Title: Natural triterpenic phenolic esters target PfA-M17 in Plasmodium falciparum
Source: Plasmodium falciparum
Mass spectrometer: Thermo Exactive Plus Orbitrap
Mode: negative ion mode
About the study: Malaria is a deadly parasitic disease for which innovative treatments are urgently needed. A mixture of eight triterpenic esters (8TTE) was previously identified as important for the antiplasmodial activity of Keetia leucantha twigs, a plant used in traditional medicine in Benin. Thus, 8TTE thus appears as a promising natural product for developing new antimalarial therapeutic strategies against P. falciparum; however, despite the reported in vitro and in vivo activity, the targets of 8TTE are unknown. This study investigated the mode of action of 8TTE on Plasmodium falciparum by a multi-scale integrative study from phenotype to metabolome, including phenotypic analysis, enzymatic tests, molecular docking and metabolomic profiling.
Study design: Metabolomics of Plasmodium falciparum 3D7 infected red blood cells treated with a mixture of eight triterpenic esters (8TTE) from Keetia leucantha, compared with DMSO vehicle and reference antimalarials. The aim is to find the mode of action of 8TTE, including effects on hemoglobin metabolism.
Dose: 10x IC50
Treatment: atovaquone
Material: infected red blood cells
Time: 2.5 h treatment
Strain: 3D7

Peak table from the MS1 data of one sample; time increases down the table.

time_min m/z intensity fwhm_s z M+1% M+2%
21.86 378.336 2.3e6 6 1 27 -
21.86 485.358 2.0e6 6 1 29 4
21.86 455.347 9.3e5 7 1 26 13
21.86 414.313 5.2e5 7 - - -
21.86 466.388 5.0e5 6 1 30 -
21.86 543.294 4.3e5 5 1 36 -
21.87 317.211 7.6e5 11 - - -
21.87 286.238 5.2e5 7 1 17 -
21.87 484.410 4.2e5 7 1 30 -
21.88 415.353 2.9e6 7 1 27 -
21.89 806.732 1.2e6 5 1 53 15
21.89 498.353 6.5e5 6 1 22 -
21.89 338.269 3.7e5 6 - - -
21.89 380.279 3.7e5 6 1 24 -
21.91 483.378 1.3e6 6 1 29 -
21.91 445.326 6.0e5 8 1 24 -
21.91 428.375 4.2e5 3 - - -
21.91 488.410 3.7e6 6 - - -
21.91 532.416 1.1e6 7 - - -
21.91 503.421 6.4e5 6 1 26 -
21.91 654.540 4.6e5 7 1 38 -
21.92 533.412 2.2e6 7 1 28 5
21.92 765.680 1.5e6 5 1 53 10
21.92 463.365 4.0e5 7 1 24 34
21.93 783.691 1.8e6 5 1 46 14
21.94 443.347 4.4e5 7 1 26 -
21.95 427.406 5.3e5 7 - - -
21.96 391.272 3.1e6 5 1 23 33
21.96 449.337 1.1e6 6 1 29 -
21.96 582.446 5.1e5 6 1 31 -
21.97 400.305 4.2e6 6 1 27 -
21.97 455.420 6.0e5 5 1 34 -
21.97 747.515 5.5e5 41 - - -
21.98 370.259 8.6e5 5 1 20 -
21.98 385.342 7.5e5 7 1 25 -
21.98 405.288 4.0e5 5 - - -
21.98 414.285 3.9e5 5 1 23 -
21.99 429.331 5.8e5 7 1 28 -
22.00 497.394 6.9e5 6 1 31 -
22.00 318.243 4.0e5 6 1 22 -
22.01 427.317 4.1e5 6 1 28 -
22.02 373.306 4.8e5 6 1 21 -
22.02 444.343 4.3e5 6 1 22 -
22.03 466.363 8.6e5 6 1 28 -
22.04 386.269 4.8e5 5 1 25 -
22.08 337.285 1.3e6 6 1 22 -
22.08 568.504 7.6e5 14 1 34 -
22.08 441.405 3.8e5 12 1 29 -
22.09 411.322 3.9e6 6 1 25 3
22.09 413.337 4.8e5 8 1 24 -
22.09 469.399 4.4e5 6 1 30 -
22.10 277.216 3.9e5 5 1 18 -
22.11 526.457 7.0e5 7 1 33 -
22.11 299.201 5.5e5 5 1 22 -
22.13 482.395 5.0e5 7 1 31 -
22.14 454.353 3.8e5 6 1 30 -
22.15 326.269 6.4e5 6 1 21 -
22.16 469.436 8.9e5 6 1 29 -
22.21 396.347 1.7e6 15 - - -
22.21 357.311 9.5e5 10 1 22 -
22.24 372.253 8.9e5 5 1 23 -
22.24 397.350 4.8e5 13 1 13 -
22.25 468.332 6.0e5 8 1 26 -
22.25 554.488 4.9e5 7 1 36 -
22.29 388.285 3.8e5 7 1 29 -
22.30 448.306 2.3e6 5 1 27 4
22.30 470.431 4.2e5 7 1 26 -
22.30 524.298 3.8e5 5 1 25 -
22.32 345.275 3.8e6 6 1 22 1
22.32 471.379 2.3e6 6 1 28 4
22.32 339.301 1.1e6 6 1 22 -
22.37 489.276 4.3e5 6 1 30 -
22.40 447.335 1.7e6 9 1 25 28
22.40 638.509 3.9e5 9 1 33 -
22.41 466.363 6.8e5 6 1 27 -
22.41 327.301 4.1e5 7 - - -
22.42 469.363 2.4e6 6 1 29 4
22.42 400.305 2.2e6 6 1 22 -
22.42 283.238 6.2e5 7 1 19 -
22.42 253.216 6.0e5 6 1 18 -
22.42 469.399 5.5e5 5 1 30 -
22.42 445.319 5.4e5 6 1 24 26
22.42 409.342 3.8e5 7 - - -
